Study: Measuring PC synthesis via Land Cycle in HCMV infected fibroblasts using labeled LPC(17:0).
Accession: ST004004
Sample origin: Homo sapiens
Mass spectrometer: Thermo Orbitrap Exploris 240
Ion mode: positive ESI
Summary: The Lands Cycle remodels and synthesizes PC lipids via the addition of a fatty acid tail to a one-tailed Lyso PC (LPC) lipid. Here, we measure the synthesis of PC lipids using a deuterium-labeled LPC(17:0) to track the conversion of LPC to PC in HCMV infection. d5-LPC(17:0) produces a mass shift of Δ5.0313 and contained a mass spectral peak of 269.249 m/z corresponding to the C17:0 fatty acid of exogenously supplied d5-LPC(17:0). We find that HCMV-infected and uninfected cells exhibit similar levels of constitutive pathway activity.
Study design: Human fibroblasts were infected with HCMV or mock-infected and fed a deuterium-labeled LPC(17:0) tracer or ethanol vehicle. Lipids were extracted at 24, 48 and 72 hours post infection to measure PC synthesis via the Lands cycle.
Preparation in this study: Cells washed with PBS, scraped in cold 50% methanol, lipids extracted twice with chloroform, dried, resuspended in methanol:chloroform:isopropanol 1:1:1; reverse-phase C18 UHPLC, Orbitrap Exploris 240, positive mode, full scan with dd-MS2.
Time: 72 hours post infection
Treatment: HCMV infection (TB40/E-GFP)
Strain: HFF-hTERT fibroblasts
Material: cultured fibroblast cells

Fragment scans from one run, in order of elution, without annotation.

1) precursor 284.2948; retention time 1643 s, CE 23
mz,intensity
284.295,100

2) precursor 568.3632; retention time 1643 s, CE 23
mz,intensity
555.325,95
435.871,100
413.774,95
182.038,95
137.892,89
105.855,87
104.013,98
63.072,95

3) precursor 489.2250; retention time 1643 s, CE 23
mz,intensity
489.226,100
433.251,6
377.188,4
365.018,2
357.391,2
177.061,2
132.140,3
106.964,2
80.064,2
60.018,2
52.056,2

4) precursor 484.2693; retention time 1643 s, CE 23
mz,intensity
484.274,100
399.178,14
89.060,12
88.962,11
81.987,10

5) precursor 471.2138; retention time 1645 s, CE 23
mz,intensity
471.214,100
428.083,6
248.302,5
154.019,5
81.074,6
71.039,6
68.928,5

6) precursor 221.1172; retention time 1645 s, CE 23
mz,intensity
221.117,100
99.884,5
90.977,13
89.873,5

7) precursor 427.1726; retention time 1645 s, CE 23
mz,intensity
427.172,100
262.782,5
235.279,4
194.830,4
163.985,5
107.916,4
92.868,5

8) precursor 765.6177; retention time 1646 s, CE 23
mz,intensity
765.617,33
202.089,15
184.073,100
80.948,10

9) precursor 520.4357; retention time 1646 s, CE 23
mz,intensity
277.147,100
156.096,94
88.978,94
74.074,96

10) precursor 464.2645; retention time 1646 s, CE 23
mz,intensity
401.335,80
339.606,87
252.520,85
182.002,85
174.037,82
151.297,100
142.724,71
124.230,79
90.389,87
86.321,85
70.458,81
63.167,76
60.114,78
59.813,91

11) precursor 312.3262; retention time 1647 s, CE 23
mz,intensity
312.326,100
255.942,3
209.258,3
202.066,5
198.008,3

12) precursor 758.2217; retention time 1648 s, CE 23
mz,intensity
503.107,65
429.089,76
415.036,46
400.986,5
359.028,51
355.070,46
341.018,19
299.082,7
299.062,100
295.104,10
281.050,31
256.873,5
239.095,31
225.043,9
221.084,23
184.074,18
167.056,12
149.045,12

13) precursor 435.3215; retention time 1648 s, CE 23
mz,intensity
414.755,80
385.748,75
318.318,70
244.945,100
201.094,74
63.957,69
53.944,85

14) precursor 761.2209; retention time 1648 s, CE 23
mz,intensity
596.773,11
557.047,11
506.107,18
462.928,12
430.089,13
415.038,14
361.027,17
357.067,13
356.072,14
355.072,13
335.186,11
302.059,13
301.059,16
300.063,32
299.062,21
289.870,12
184.073,100
80.948,15

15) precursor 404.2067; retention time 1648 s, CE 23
mz,intensity
402.170,95
382.033,92
317.902,100
144.078,95
112.914,98
95.854,85

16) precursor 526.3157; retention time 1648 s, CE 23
mz,intensity
469.947,38
363.666,34
327.202,100
276.941,39
274.914,37
248.848,34
243.738,33
235.974,38
232.261,48
193.133,36
149.053,39
133.962,37

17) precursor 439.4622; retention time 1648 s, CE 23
mz,intensity
366.421,98
308.377,88
196.168,93
127.049,90
119.899,100
111.953,89
70.080,80

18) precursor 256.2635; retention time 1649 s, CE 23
mz,intensity
256.263,100

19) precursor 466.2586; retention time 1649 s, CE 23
mz,intensity
313.249,100
299.820,88
264.256,86
129.106,93

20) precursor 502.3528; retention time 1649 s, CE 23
mz,intensity
492.440,42
415.036,97
357.234,53
299.063,100
291.089,44
281.051,79
227.199,46
202.089,86
180.904,43
166.836,54
122.981,47
86.060,42
80.071,43
53.974,41

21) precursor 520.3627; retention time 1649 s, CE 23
mz,intensity
511.819,100
349.197,74
290.973,80
284.910,75
241.858,75
106.956,95
65.886,81
61.074,70

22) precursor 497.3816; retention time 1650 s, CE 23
mz,intensity
481.371,100
287.257,52
133.106,49
133.086,64
72.033,52

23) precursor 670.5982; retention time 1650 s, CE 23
mz,intensity
589.910,100
569.326,91
222.059,93
215.259,100
214.789,94
156.082,97
125.143,81
111.867,90
92.125,86
85.893,95

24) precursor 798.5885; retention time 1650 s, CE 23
mz,intensity
705.686,61
521.409,54
453.526,46
273.782,48
249.052,51
207.999,97
202.089,93
107.967,100
89.004,58

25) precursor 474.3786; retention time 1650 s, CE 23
mz,intensity
353.128,85
192.780,100
117.896,81
86.874,80

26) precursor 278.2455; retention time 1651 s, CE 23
mz,intensity
278.246,32
167.034,24
149.023,100
80.948,12
57.902,9

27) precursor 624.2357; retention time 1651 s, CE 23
mz,intensity
455.249,60
369.121,82
302.219,62
295.104,100
294.173,66
280.076,68
277.866,64

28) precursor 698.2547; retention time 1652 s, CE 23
mz,intensity
518.190,34
371.814,27
369.122,100
295.103,62
284.166,24
239.095,67
225.043,36
221.085,32
192.242,26
136.833,25
92.943,29

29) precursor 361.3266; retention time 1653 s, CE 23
mz,intensity
361.327,100
238.435,6
207.918,6
199.503,8
113.944,6
111.446,5
95.402,6
87.859,6
76.731,6
67.256,5
61.850,6
60.270,6

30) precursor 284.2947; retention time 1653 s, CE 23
mz,intensity
284.295,100

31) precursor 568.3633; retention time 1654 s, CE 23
mz,intensity
383.530,90
339.151,92
154.303,93
123.068,96
114.188,98
82.290,95
73.728,100
60.654,94

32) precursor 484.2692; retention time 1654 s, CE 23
mz,intensity
484.275,100
467.358,28
343.864,13
66.962,15

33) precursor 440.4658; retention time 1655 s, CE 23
mz,intensity
305.722,88
254.249,90
235.781,100
209.910,84
191.102,95
163.075,91
124.934,96
95.104,85
89.912,87

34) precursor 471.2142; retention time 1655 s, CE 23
mz,intensity
471.214,100
268.027,5
145.866,5
123.941,6
60.939,6
59.927,6

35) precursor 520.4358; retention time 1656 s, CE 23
mz,intensity
285.745,100
261.189,99
147.859,90
129.046,94

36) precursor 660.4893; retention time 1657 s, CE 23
mz,intensity
468.415,80
408.509,76
390.310,84
334.518,100
215.829,92
109.781,86
91.494,92

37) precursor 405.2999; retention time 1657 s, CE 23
mz,intensity
331.157,93
270.268,80
268.310,82
158.707,78
118.789,100
113.603,78
72.856,76

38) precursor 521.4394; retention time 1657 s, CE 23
mz,intensity
504.792,90
485.945,87
378.040,100
203.071,83
98.109,90

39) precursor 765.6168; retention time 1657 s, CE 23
mz,intensity
765.618,31
370.334,9
188.137,7
184.073,100
155.893,8
91.995,8
88.978,13

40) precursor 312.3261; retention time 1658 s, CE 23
mz,intensity
312.326,100
274.326,4
115.063,4
65.049,4
60.029,5
54.067,4

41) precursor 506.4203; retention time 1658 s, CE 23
mz,intensity
337.597,94
247.500,82
234.993,75
193.467,75
147.470,100
123.756,76
123.609,78
112.582,75
112.058,79
88.269,87
82.735,77
80.620,100
73.624,78
72.351,84
59.244,81
57.705,99
55.305,81

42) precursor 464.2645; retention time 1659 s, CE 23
mz,intensity
396.264,100
305.020,80
216.275,86
104.990,74
92.005,77
74.001,89
67.072,77
52.067,74

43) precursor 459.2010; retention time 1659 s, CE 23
mz,intensity
459.198,100
342.194,21
329.243,73
262.006,22
201.070,20
149.131,20
141.938,22
127.929,20
96.083,19
90.977,70
71.951,20
50.902,23

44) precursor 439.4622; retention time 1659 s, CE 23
mz,intensity
345.938,88
190.774,100
153.191,86
109.139,94
72.018,82

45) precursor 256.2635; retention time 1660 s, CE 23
mz,intensity
256.263,100

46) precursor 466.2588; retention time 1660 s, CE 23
mz,intensity
189.529,79
129.341,100
121.271,83
114.218,100
61.869,68
59.322,73
54.821,68
53.454,73
52.176,72
51.731,63

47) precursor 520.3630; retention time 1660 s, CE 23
mz,intensity
304.918,99
229.089,100
218.099,95
65.989,94
59.013,92

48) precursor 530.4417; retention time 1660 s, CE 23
mz,intensity
500.009,67
230.139,58
202.066,100
198.160,57
154.887,66
116.885,60
115.003,55
102.915,57

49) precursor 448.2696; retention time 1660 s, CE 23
mz,intensity
430.151,59
405.034,57
370.082,55
282.190,61
202.066,100
70.084,51

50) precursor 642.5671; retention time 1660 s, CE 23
mz,intensity
327.262,80
201.010,81
196.843,85
191.107,100
185.914,89
141.914,74
135.080,87
125.904,81
112.019,88

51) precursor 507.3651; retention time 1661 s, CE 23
mz,intensity
507.365,100
377.409,5
250.081,5
192.212,4
163.121,5
80.995,5

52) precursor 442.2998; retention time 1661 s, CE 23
mz,intensity
442.300,100
293.697,4
188.900,4

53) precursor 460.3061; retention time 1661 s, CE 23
mz,intensity
421.922,82
257.018,100
224.155,86
163.028,80
132.002,71
123.932,74
116.892,73

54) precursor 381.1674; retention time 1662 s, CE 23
mz,intensity
381.167,100
325.269,2
115.860,2

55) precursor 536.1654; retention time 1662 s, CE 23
mz,intensity
504.562,24
503.107,34
415.036,49
359.026,20
299.060,100
281.052,26
202.066,46

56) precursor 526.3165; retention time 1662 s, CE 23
mz,intensity
494.189,59
441.226,63
417.963,54
372.431,55
327.202,76
311.389,46
231.861,55
202.066,100
149.810,48

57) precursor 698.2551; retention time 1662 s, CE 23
mz,intensity
528.153,38
475.854,36
369.120,48
314.059,35
295.103,64
255.710,40
243.759,37
239.095,100

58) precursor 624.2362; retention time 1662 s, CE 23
mz,intensity
335.271,46
295.103,95
239.095,64
236.094,45
202.089,98
202.066,100
146.966,49
118.849,49
88.978,58

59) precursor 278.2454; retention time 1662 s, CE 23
mz,intensity
278.244,100
224.264,19
181.073,21
150.881,18
149.023,39
126.911,20
110.912,16
78.986,20
50.993,19

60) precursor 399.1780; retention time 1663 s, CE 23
mz,intensity
399.178,100
381.357,1
380.353,1
202.066,1
186.217,1
154.139,1
134.117,2

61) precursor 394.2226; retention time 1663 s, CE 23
mz,intensity
345.128,93
154.128,95
103.996,100
88.978,96

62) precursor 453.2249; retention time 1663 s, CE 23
mz,intensity
453.224,100
447.429,8
444.135,8
351.786,8
251.310,7
89.048,8
57.053,7

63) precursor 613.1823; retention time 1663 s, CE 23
mz,intensity
488.040,26
369.449,33
358.068,100
357.067,89
356.071,55
273.277,21
168.115,23
98.078,24

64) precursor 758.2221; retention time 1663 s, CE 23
mz,intensity
758.225,8
523.508,4
504.106,4
503.107,51
429.089,61
415.037,37
359.029,40
355.070,42
341.019,12
299.062,100
295.104,11
281.051,35
239.095,25
225.043,12
221.085,12
184.074,15
167.056,11
149.045,12

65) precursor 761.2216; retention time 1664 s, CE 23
mz,intensity
761.232,13
527.380,11
506.106,19
505.109,27
504.108,15
432.091,12
430.090,14
417.037,18
416.038,10
359.030,11
356.071,11
301.059,25
300.063,34
299.062,28
184.073,100
118.950,10
92.104,10
80.948,14

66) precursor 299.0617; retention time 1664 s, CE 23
mz,intensity
299.062,64
249.152,22
240.234,21
225.128,100
189.968,26
87.114,23
57.906,20

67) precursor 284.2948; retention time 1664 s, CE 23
mz,intensity
284.295,100

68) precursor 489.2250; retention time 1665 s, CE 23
mz,intensity
489.225,100
433.250,7
393.724,2
390.926,2
377.190,6
236.070,2
219.188,2
97.880,2

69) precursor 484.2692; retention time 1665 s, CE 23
mz,intensity
484.275,100
353.041,10
202.089,21
66.074,10

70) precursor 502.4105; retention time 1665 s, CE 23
mz,intensity
415.037,71
344.976,24
300.062,23
299.062,100
281.052,36
245.242,18
239.094,21
202.089,38
167.055,29
149.045,37
117.006,22
103.080,20
101.007,22
73.953,20

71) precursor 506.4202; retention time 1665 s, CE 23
mz,intensity
490.930,51
454.850,59
418.503,46
364.769,52
341.872,50
274.930,52
202.089,100
202.066,69
119.056,46
89.960,52
87.119,48

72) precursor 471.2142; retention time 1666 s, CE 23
mz,intensity
471.214,100
251.283,7
210.679,7
186.889,7
178.704,8
169.668,8
159.398,6
158.251,7
103.603,8
62.364,7
59.731,7
54.380,7
51.397,7
50.597,7

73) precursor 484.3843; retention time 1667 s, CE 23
mz,intensity
452.878,68
202.066,100
143.991,56
93.970,59
89.060,73

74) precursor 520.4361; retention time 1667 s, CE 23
mz,intensity
352.962,94
134.834,84
93.910,87
61.067,100
